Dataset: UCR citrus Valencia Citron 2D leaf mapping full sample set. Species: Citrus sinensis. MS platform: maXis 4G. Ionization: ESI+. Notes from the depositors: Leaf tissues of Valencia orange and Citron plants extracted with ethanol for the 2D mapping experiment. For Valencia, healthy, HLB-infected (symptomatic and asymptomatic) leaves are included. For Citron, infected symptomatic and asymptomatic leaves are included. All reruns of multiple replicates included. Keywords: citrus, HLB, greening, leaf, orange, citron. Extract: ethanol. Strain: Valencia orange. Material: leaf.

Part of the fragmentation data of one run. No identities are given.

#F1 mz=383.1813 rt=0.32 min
83.0035: 15,
131.0771: 11,
142.9753: 11,
150.0536: 11,
157.0103: 14,
176.0672: 30,
221.0747: 11,
221.1306: 34,
281.0032: 10,
307.0207: 9,
310.9735: 9,
312.9926: 13,
338.1305: 13,
383.1822: 100

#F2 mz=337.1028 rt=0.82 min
224.9395: 18,
254.8578: 7,
260.9650: 7,
263.9762: 7,
269.9562: 18,
275.9361: 9,
282.8797: 14,
293.9393: 15,
305.9958: 11,
316.9741: 8,
318.9499: 14,
325.0544: 11,
335.1211: 8,
337.1017: 100

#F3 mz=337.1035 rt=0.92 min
127.1116: 9,
182.0436: 8,
221.9408: 6,
230.8730: 6,
231.7572: 9,
244.9969: 11,
252.8766: 10,
265.0443: 6,
268.8856: 6,
277.9154: 10,
279.0060: 6,
281.0158: 7,
311.0042: 6,
337.1013: 100

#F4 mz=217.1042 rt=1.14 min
95.0850: 5,
134.9740: 7,
149.0002: 6,
151.9489: 6,
160.9849: 5,
173.0798: 7,
176.9937: 7,
177.9780: 10,
183.0044: 14,
183.1667: 6,
194.9824: 5,
196.9149: 7,
213.9739: 6,
217.1049: 100

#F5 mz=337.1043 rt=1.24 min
85.1015: 56,
95.0832: 77,
118.9868: 54,
151.1161: 100,
154.0929: 49,
208.0644: 59,
219.0434: 54,
246.0592: 54,
248.1010: 74,
250.0738: 51,
280.9479: 51,
289.1422: 64,
307.9692: 77,
313.9127: 59

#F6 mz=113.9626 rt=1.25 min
86.0601: 7,
90.9474: 80,
97.0659: 8,
100.9414: 8,
108.9541: 9,
113.9636: 100

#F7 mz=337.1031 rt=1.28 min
105.0339: 16,
147.0459: 10,
277.2094: 9,
290.3572: 10,
301.9015: 12,
302.1972: 11,
303.1500: 10,
304.8581: 9,
315.1924: 10,
318.3887: 13,
319.0194: 9,
325.9861: 12,
333.4010: 17,
337.1017: 100

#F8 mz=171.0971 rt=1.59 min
84.9601: 7,
102.9708: 8,
129.9688: 6,
131.9968: 9,
137.0571: 10,
150.0163: 10,
167.9507: 5,
168.1015: 14,
171.0978: 100

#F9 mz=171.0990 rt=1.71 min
160.0075: 11,
160.0599: 14,
162.0055: 13,
163.8268: 4,
171.0986: 100

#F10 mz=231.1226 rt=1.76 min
98.9830: 6,
104.0410: 5,
139.9960: 6,
148.0678: 7,
158.0694: 17,
163.9477: 11,
171.0899: 5,
186.0698: 7,
195.0297: 5,
203.0943: 38,
204.0894: 13,
222.0418: 9,
226.9446: 6,
231.1257: 100

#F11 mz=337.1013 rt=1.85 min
103.0355: 7,
125.0581: 8,
144.9690: 9,
177.0522: 8,
185.9783: 10,
195.0032: 10,
248.2780: 10,
257.1364: 7,
290.9116: 8,
300.1955: 7,
304.8991: 6,
317.0565: 6,
335.1755: 6,
337.1058: 100

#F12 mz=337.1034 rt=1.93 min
169.1342: 8,
182.9496: 7,
204.8640: 7,
207.1294: 6,
252.9601: 9,
262.9099: 13,
277.8424: 12,
277.9922: 6,
284.1921: 7,
289.0370: 11,
320.8583: 7,
321.3087: 7,
331.8405: 9,
337.1011: 100

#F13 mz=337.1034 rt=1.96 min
173.0274: 8,
201.9801: 8,
217.9154: 9,
227.0254: 13,
233.8856: 9,
255.9092: 12,
278.9507: 16,
279.9472: 9,
286.9619: 10,
297.0164: 10,
313.2047: 10,
317.2152: 8,
320.0058: 10,
337.1056: 100

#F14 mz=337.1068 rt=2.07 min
139.0741: 7,
220.0860: 7,
255.0044: 13,
256.9633: 9,
258.9427: 12,
279.1690: 8,
279.8100: 7,
302.9376: 7,
303.0189: 7,
303.0505: 8,
322.0277: 7,
324.0484: 8,
324.9620: 8,
337.1073: 100

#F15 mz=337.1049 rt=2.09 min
118.9894: 16,
177.0926: 10,
221.9615: 12,
231.0984: 15,
232.9007: 15,
242.0255: 11,
276.8510: 14,
284.9322: 11,
288.0454: 13,
294.8857: 12,
297.0988: 11,
324.9244: 12,
334.4086: 15,
337.1037: 100

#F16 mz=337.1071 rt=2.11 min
105.0695: 10,
145.8947: 9,
146.9346: 10,
164.9404: 11,
167.0362: 13,
177.0461: 16,
202.1010: 10,
251.9902: 11,
253.0350: 10,
256.9127: 12,
271.9032: 9,
296.2018: 9,
300.3751: 9,
337.1064: 100

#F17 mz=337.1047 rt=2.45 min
105.0403: 10,
144.0622: 13,
177.1062: 15,
186.9953: 12,
215.0163: 14,
245.9456: 16,
270.0267: 14,
272.7896: 11,
287.0635: 11,
299.1189: 12,
313.0182: 13,
334.0795: 11,
334.9408: 12,
337.1013: 100

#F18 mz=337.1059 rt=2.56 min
164.0659: 9,
177.0522: 11,
199.0354: 9,
206.9208: 10,
224.9076: 11,
226.9668: 13,
264.9290: 12,
275.9448: 10,
307.9159: 11,
316.8848: 10,
322.0559: 11,
329.9230: 10,
334.8828: 10,
337.1028: 100

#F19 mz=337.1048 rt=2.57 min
164.0332: 11,
171.1049: 10,
213.9806: 11,
230.9094: 10,
234.8875: 10,
256.0199: 9,
267.0324: 13,
280.0808: 13,
281.8327: 8,
287.0209: 9,
300.9759: 10,
314.8256: 12,
320.9336: 10,
337.1022: 100

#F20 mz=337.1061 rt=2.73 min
112.9161: 13,
211.9708: 11,
213.9747: 12,
218.8673: 10,
255.0315: 11,
268.0120: 11,
273.8743: 15,
296.1154: 12,
307.0243: 15,
311.0724: 10,
321.9297: 18,
323.0714: 9,
335.2253: 10,
337.1089: 100

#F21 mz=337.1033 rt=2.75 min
84.0154: 11,
127.0364: 14,
163.0366: 16,
222.9398: 13,
251.0156: 10,
265.0611: 10,
280.0428: 9,
285.9525: 17,
298.9064: 9,
314.1817: 9,
314.9444: 10,
316.9443: 15,
322.3910: 10,
337.1037: 100

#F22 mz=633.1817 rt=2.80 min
153.0188: 8,
177.0557: 5,
303.0822: 9,
304.0984: 8,
307.9976: 6,
331.1015: 12,
341.0310: 11,
359.0393: 14,
456.0434: 5,
476.1167: 23,
483.1108: 7,
630.1696: 8,
631.1725: 13,
633.1832: 100

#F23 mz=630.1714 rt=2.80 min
129.0557: 35,
153.0091: 12,
219.0095: 17,
273.0307: 12,
303.0917: 100,
315.0832: 12,
338.9815: 12,
359.0528: 13,
377.0563: 18,
388.4438: 14,
395.1077: 12,
465.1331: 32,
476.1183: 50,
477.1106: 17

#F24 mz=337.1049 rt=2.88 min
150.0685: 10,
223.9823: 8,
244.1165: 7,
251.9063: 7,
262.9390: 10,
263.0884: 7,
266.9287: 8,
276.1160: 10,
293.2416: 9,
299.3626: 14,
316.0285: 9,
321.0887: 7,
331.1554: 9,
337.1025: 100

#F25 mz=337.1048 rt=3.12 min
105.0687: 12,
129.0473: 13,
177.0556: 11,
186.9950: 12,
192.9612: 11,
212.9980: 11,
253.9921: 11,
257.0535: 10,
261.0829: 13,
279.9547: 11,
299.0619: 9,
306.8603: 10,
310.9603: 10,
337.1033: 100

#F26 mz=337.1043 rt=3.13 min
112.9742: 15,
164.1497: 11,
207.0163: 13,
210.9590: 13,
214.9529: 13,
241.9966: 11,
251.0819: 15,
274.1309: 13,
279.0159: 12,
296.8859: 9,
317.8798: 12,
332.8809: 10,
335.2228: 14,
337.1039: 100

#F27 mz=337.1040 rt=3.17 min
149.0542: 11,
178.0532: 8,
245.8955: 10,
251.8964: 10,
257.9887: 8,
259.1461: 7,
271.0981: 9,
281.0516: 7,
301.3649: 15,
303.0460: 7,
312.9721: 7,
326.9767: 8,
330.3972: 8,
337.1026: 100

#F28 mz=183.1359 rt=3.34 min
88.9295: 12,
113.9614: 10,
125.1051: 8,
128.9340: 6,
130.9625: 7,
131.9726: 8,
141.9613: 18,
149.9866: 6,
156.1372: 15,
157.9705: 10,
159.9658: 17,
162.0086: 9,
163.1104: 7,
183.1344: 100

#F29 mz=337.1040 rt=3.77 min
91.0566: 11,
194.9820: 12,
215.0308: 12,
220.8572: 10,
232.9297: 13,
238.9968: 10,
259.9972: 13,
261.9374: 13,
266.0108: 16,
271.1475: 16,
278.8990: 14,
287.9398: 10,
325.7303: 17,
337.1038: 100

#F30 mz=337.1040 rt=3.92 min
140.9929: 10,
158.9854: 9,
198.9561: 10,
203.1480: 10,
210.9552: 9,
213.0983: 9,
248.8581: 10,
277.0173: 11,
304.1415: 9,
314.7210: 9,
315.0655: 13,
317.0034: 12,
335.1769: 9,
337.1041: 100
